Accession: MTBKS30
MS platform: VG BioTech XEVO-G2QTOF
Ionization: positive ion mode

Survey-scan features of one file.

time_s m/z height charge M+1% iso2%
183 498.015 5.3e2 - - -
183 145.064 4.1e2 - - -
183 728.165 3.7e2 - - -
183 165.047 8.2e2 - - -
183 762.108 6.5e2 - - -
183 377.088 4.2e2 - - -
183 551.120 6.0e2 - - -
183 1087.251 3.9e2 - - -
183 454.015 3.5e2 - - -
183 762.122 3.8e2 - - -
184 358.109 4.8e2 - - -
184 707.173 4.4e2 - - -
184 544.136 3.9e2 - - -
184 561.610 4.4e2 - - -
184 551.625 3.7e2 2 44 -
184 728.674 4.4e2 - - -
184 401.161 5.7e2 1 24 -
184 735.161 4.6e2 - - -
184 747.146 4.2e2 - - -
184 561.102 4.4e2 - - -
184 1114.192 4.1e2 - - -
184 401.165 6.4e2 1 21 -
184 175.147 3.8e2 - - -
184 561.617 3.8e2 - - -
184 728.175 6.2e2 - - -
184 499.132 4.1e2 - - -
185 913.706 8.7e2 2 72 -
185 731.181 4.2e2 1 35 -
185 1090.756 3.7e2 - - -
185 323.051 4.8e2 - - -
185 1063.288 4.0e2 - - -
185 338.093 4.5e2 - - -
185 1267.812 4.0e2 - - -
185 708.199 3.2e2 - - -
185 338.100 4.0e2 - - -
185 499.121 4.0e2 - - -
185 912.201 3.4e2 - - -
185 561.113 9.1e2 1 30 -
185 377.082 5.0e2 - - -
185 735.658 3.5e2 - - -
185 395.058 8.5e2 1 19 -
185 135.044 6.9e2 - - -
185 1090.242 3.2e2 - - -
186 762.109 7.0e2 - - -
186 708.185 6.8e2 - - -
186 561.616 4.4e2 - - -
186 182.051 3.3e2 - - -
186 728.671 3.6e2 - - -
186 129.055 3.2e2 - - -
186 913.700 6.7e2 1 52 -
186 764.128 3.7e2 - - -
186 1117.189 7.3e2 1 68 -
186 543.638 7.2e2 - - -
186 736.647 6.7e2 - - -
186 747.160 4.4e2 - - -
186 288.018 4.2e2 - - -
186 270.005 5.7e2 - - -
186 338.098 3.9e2 - - -
186 1114.191 3.9e2 - - -
186 561.110 8.5e2 2 50 -
186 1117.230 6.5e2 - - -
186 761.116 3.3e2 - - -
187 1116.187 8.5e2 - - -
187 709.188 4.1e2 - - -
187 295.129 7.2e2 - - -
187 551.126 5.5e2 - - -
187 1115.190 3.6e2 - - -
187 558.599 3.6e2 - - -
187 111.044 3.5e2 - - -
187 558.117 5.4e2 - - -
187 377.084 4.5e2 - - -
187 139.038 4.0e2 - - -
187 454.023 4.1e2 - - -
188 212.167 4.1e2 - - -
188 157.047 3.6e2 - - -
189 212.164 3.4e2 - - -
189 344.135 8.8e2 - - -
189 217.156 6.5e2 - - -
189 611.166 4.8e2 - - -
189 148.048 3.5e2 - - -
189 597.183 4.7e2 - - -
189 757.233 3.6e2 - - -
189 757.217 4.2e2 - - -
190 394.066 4.3e2 - - -
190 186.955 3.2e2 - - -
190 110.020 5.3e2 - - -
190 709.198 8.7e2 - - -
190 344.141 3.2e2 - - -
191 130.963 4.2e2 - - -
191 707.185 3.2e2 - - -
191 394.057 5.5e2 - - -
191 158.002 6.5e2 - - -
191 394.054 3.4e2 - - -
192 709.209 4.3e2 1 69 -
192 130.966 4.9e2 - - -
192 182.986 3.8e2 - - -
192 356.113 4.1e2 - - -
193 219.101 6.3e2 - - -
193 130.966 7.2e2 - - -
193 207.133 4.4e2 - - -
194 169.977 4.5e2 - - -
194 127.075 4.3e2 - - -
194 202.952 3.3e2 - - -
194 694.270 3.2e2 - - -
194 225.145 3.4e2 - - -
194 141.957 3.2e2 - - -
195 207.137 8.6e2 - - -
195 245.190 3.3e2 - - -
195 218.159 4.5e2 - - -
195 225.149 4.3e2 - - -
195 709.208 4.4e2 - - -
195 200.128 4.8e2 - - -
196 245.186 3.9e2 - - -
196 420.186 7.1e2 - - -
196 164.046 5.5e2 - - -
196 169.979 4.7e2 - - -
196 218.157 4.4e2 - - -
196 158.003 6.5e2 - - -
196 111.023 3.5e2 - - -
196 441.114 8.1e2 1 34 -
196 164.040 4.2e2 - - -
197 164.042 4.9e2 - - -
197 325.137 4.4e2 - - -
197 128.950 4.7e2 - - -
197 393.060 4.1e2 - - -
197 325.142 3.4e2 - - -
198 147.045 4.7e2 - - -
198 171.993 3.4e2 - - -
198 405.170 4.0e2 - - -
198 478.665 3.3e2 - - -
198 165.054 3.5e2 - - -
198 112.019 3.4e2 - - -
198 147.041 3.8e2 - - -
199 595.167 6.8e2 1 37 -
199 478.149 5.1e2 - - -
199 709.210 3.6e2 - - -
199 167.106 3.4e2 - - -
199 169.977 4.8e2 - - -
199 111.017 3.9e2 - - -
199 478.649 3.4e2 - - -
199 393.067 3.2e2 - - -
200 225.075 4.1e2 - - -
200 130.968 5.7e2 - - -
200 207.064 8.8e2 - - -
200 182.985 4.3e2 - - -
200 169.978 4.1e2 - - -
201 395.065 4.3e2 - - -
201 356.105 3.2e2 - - -
201 534.205 3.2e2 1 33 -
201 395.076 4.7e2 1 21 -
201 127.078 3.7e2 - - -
201 478.149 4.7e2 - - -
202 186.956 5.1e2 - - -
202 207.068 4.9e2 - - -
202 408.018 4.9e2 - - -
202 394.056 4.1e2 - - -
202 175.062 3.3e2 - - -
203 370.109 6.0e2 - - -
203 217.540 3.2e2 - - -
203 212.166 4.2e2 - - -
203 400.163 7.6e2 - - -
203 377.146 5.0e2 1 18 -
203 145.030 4.9e2 1 12 -
203 709.198 5.5e2 - - -
203 558.108 3.9e2 - - -
203 515.123 3.5e2 - - -
203 209.153 5.9e2 - - -
203 394.060 8.9e2 - - -
203 408.011 4.6e2 - - -
203 763.112 4.3e2 - - -
203 148.060 3.2e2 - - -
204 165.044 9.1e2 - - -
204 400.159 8.6e2 - - -
204 395.057 5.2e2 1 37 -
204 180.037 8.6e2 - - -
204 175.059 8.3e2 - - -
204 392.046 6.6e2 - - -
204 1116.196 5.2e2 1 89 -
204 147.072 4.0e2 - - -
204 409.017 3.4e2 - - -
204 374.077 3.2e2 - - -
204 139.038 6.7e2 - - -
204 145.028 8.7e2 - - -
204 394.068 6.2e2 - - -
204 408.016 6.1e2 - - -
204 543.137 3.8e2 - - -
204 372.124 5.0e2 - - -
204 560.102 3.7e2 - - -
204 129.054 5.6e2 - - -
204 763.134 3.3e2 - - -
204 372.131 4.8e2 - - -
204 707.187 4.4e2 - - -
204 377.086 3.9e2 - - -
204 288.011 3.8e2 - - -
205 559.616 5.7e2 - - -
205 245.186 5.5e2 - - -
205 1115.200 4.5e2 1 62 -
205 375.068 3.6e2 - - -
205 761.104 6.8e2 - - -
205 763.103 5.1e2 1 31 -
205 111.044 4.2e2 - - -
205 371.117 3.4e2 - - -
205 763.117 4.7e2 - - -
205 371.122 3.2e2 - - -
205 130.050 3.3e2 - - -
205 394.052 3.3e2 - - -
205 400.162 4.3e2 - - -
206 408.010 5.2e2 - - -
206 175.077 4.4e2 - - -
206 395.063 3.9e2 - - -
206 323.129 3.3e2 - - -
206 175.075 6.3e2 - - -
206 534.199 5.5e2 1 31 -
206 177.057 4.3e2 - - -
207 154.991 3.3e2 - - -
207 611.163 6.0e2 - - -
207 721.207 3.6e2 - - -
207 225.146 5.8e2 - - -
207 140.106 4.6e2 - - -
207 209.154 3.7e2 - - -
207 449.043 3.2e2 - - -
208 355.105 8.1e2 - - -
208 611.154 5.5e2 - - -
208 354.094 3.3e2 - - -
208 177.054 5.5e2 - - -
208 110.019 4.5e2 - - -
208 571.184 3.4e2 2 65 -
208 161.132 6.7e2 - - -
208 534.195 3.7e2 - - -
208 163.111 6.9e2 - - -
208 149.096 9.2e2 - - -
208 611.164 7.4e2 1 23 -
208 135.116 6.2e2 - - -
209 387.200 8.1e2 - - -
209 209.150 4.0e2 - - -
209 123.081 3.9e2 - - -
209 571.686 3.8e2 - - -
209 432.258 4.3e2 - - -
209 595.168 6.5e2 - - -
209 353.083 3.6e2 - - -
209 709.196 3.5e2 - - -
209 421.145 3.6e2 - - -
209 611.157 4.5e2 - - -
209 596.168 3.6e2 - - -
209 571.176 4.2e2 - - -
209 161.130 3.4e2 - - -
210 595.178 7.4e2 - - -
210 595.162 6.2e2 - - -
210 571.190 5.1e2 - - -
210 148.045 4.5e2 - - -
210 164.043 4.0e2 - - -
210 186.956 5.1e2 - - -
210 215.074 4.7e2 - - -
211 371.150 4.3e2 - - -
211 355.100 7.4e2 - - -
211 237.186 7.4e2 - - -
211 186.960 3.2e2 - - -
212 340.115 3.3e2 - - -
212 571.183 6.5e2 - - -
212 433.116 5.1e2 - - -
212 393.056 3.7e2 - - -
212 186.956 4.5e2 - - -
213 197.118 7.6e2 1 22 -
213 377.067 7.0e2 - - -
213 233.088 6.0e2 - - -
213 571.189 4.6e2 2 39 -
213 359.172 5.1e2 - - -
213 169.976 4.6e2 - - -
213 110.020 5.9e2 - - -
214 128.951 5.2e2 - - -
214 339.104 4.0e2 - - -
214 571.185 5.6e2 2 51 -
214 175.148 3.3e2 - - -
214 164.041 4.1e2 - - -
214 240.158 4.6e2 - - -
215 240.161 5.3e2 - - -
215 345.135 6.3e2 - - -
215 186.957 5.6e2 - - -
215 171.993 3.6e2 - - -
216 111.018 3.6e2 - - -
216 240.157 3.6e2 - - -
216 345.131 6.6e2 - - -
216 199.986 3.6e2 - - -
216 665.244 3.6e2 1 48 -
217 182.985 3.8e2 - - -
217 571.681 3.2e2 - - -
217 169.976 5.2e2 - - -
218 202.953 3.6e2 - - -
218 141.957 3.3e2 - - -
218 934.266 3.2e2 - - -
218 235.185 5.6e2 - - -
218 449.108 3.9e2 - - -
219 235.177 7.1e2 - - -
219 225.169 4.5e2 - - -
221 112.015 3.3e2 - - -
221 465.100 6.6e2 - - -
221 369.116 8.2e2 - - -
222 182.985 3.4e2 - - -
222 169.977 5.0e2 - - -
222 935.230 3.2e2 - - -
222 158.002 6.4e2 - - -
222 465.106 4.9e2 1 18 -
222 934.243 8.1e2 - - -
222 207.138 4.4e2 - - -
222 178.061 3.2e2 - - -
222 182.981 3.4e2 - - -
222 219.149 4.9e2 - - -
223 169.973 3.7e2 - - -
223 242.178 3.2e2 - - -
223 207.135 3.6e2 - - -
223 242.171 3.8e2 - - -
223 182.985 3.5e2 - - -
224 186.957 4.7e2 - - -
224 934.287 5.2e2 - - -
224 130.969 3.6e2 - - -
225 158.005 6.3e2 - - -
225 391.080 3.4e2 - - -
225 130.966 7.0e2 - - -
225 563.185 3.6e2 - - -
225 517.137 3.5e2 - - -
225 186.957 4.7e2 - - -
226 130.008 4.0e2 - - -
226 934.243 3.5e2 - - -
227 433.148 7.9e2 1 27 -
227 339.112 7.6e2 - - -
227 412.224 5.2e2 - - -
227 918.276 3.6e2 - - -
227 412.218 6.3e2 - - -
227 207.138 3.2e2 - - -
227 572.277 4.7e2 1 29 -
228 572.266 5.8e2 1 32 -
228 165.055 5.2e2 - - -
228 932.229 6.5e2 - - -
228 918.262 3.3e2 - - -
229 197.117 8.3e2 - - -
229 359.169 4.6e2 - - -
229 917.253 5.5e2 - - -
229 916.236 7.5e2 - - -
230 933.253 8.2e2 - - -
230 182.985 3.2e2 - - -
230 207.137 5.0e2 - - -
230 169.975 4.0e2 - - -
230 209.153 3.5e2 - - -
231 325.072 3.6e2 - - -
231 933.273 5.0e2 - - -
231 517.140 3.2e2 - - -
231 355.102 3.2e2 - - -
232 207.138 5.5e2 - - -
232 917.247 3.7e2 - - -
232 154.989 3.2e2 - - -
232 572.271 9.3e2 1 29 -
232 163.037 6.7e2 - - -
232 933.251 4.1e2 - - -
232 650.208 3.9e2 - - -
233 147.042 4.4e2 - - -
233 169.977 4.5e2 - - -
233 130.966 6.0e2 - - -
233 186.955 4.3e2 - - -
233 163.039 6.9e2 - - -
233 207.138 6.6e2 - - -
233 632.217 3.2e2 1 56 -
233 632.225 3.9e2 1 43 -
233 225.152 7.3e2 - - -
234 128.948 3.3e2 - - -
234 627.191 4.6e2 - - -
234 314.134 7.5e2 - - -
234 628.184 3.5e2 - - -
234 535.142 4.9e2 - - -
234 449.106 7.3e2 - - -
234 343.081 3.9e2 - - -
234 301.034 3.4e2 - - -
235 224.159 3.3e2 - - -
235 628.178 5.7e2 - - -
235 304.050 7.2e2 - - -
235 511.194 4.9e2 - - -
236 628.187 6.4e2 - - -
236 209.151 3.4e2 - - -
236 563.167 4.5e2 - - -
236 315.146 3.8e2 - - -
236 449.110 4.2e2 1 48 -
236 483.206 4.9e2 1 12 -
236 466.096 3.3e2 - - -
236 177.049 4.9e2 - - -
236 581.173 4.2e2 - - -
236 280.189 3.6e2 - - -
237 465.196 5.3e2 - - -
237 363.144 5.3e2 - - -
237 363.139 4.1e2 - - -
237 133.101 6.0e2 - - -
237 128.951 4.9e2 - - -
237 628.170 3.7e2 - - -
237 209.154 9.1e2 - - -
238 128.946 4.1e2 - - -
238 186.956 4.0e2 - - -
238 163.036 3.8e2 - - -
238 163.133 3.8e2 - - -
238 207.136 3.9e2 - - -
239 314.141 4.8e2 1 30 -
239 836.283 5.2e2 - - -
239 344.148 7.4e2 - - -
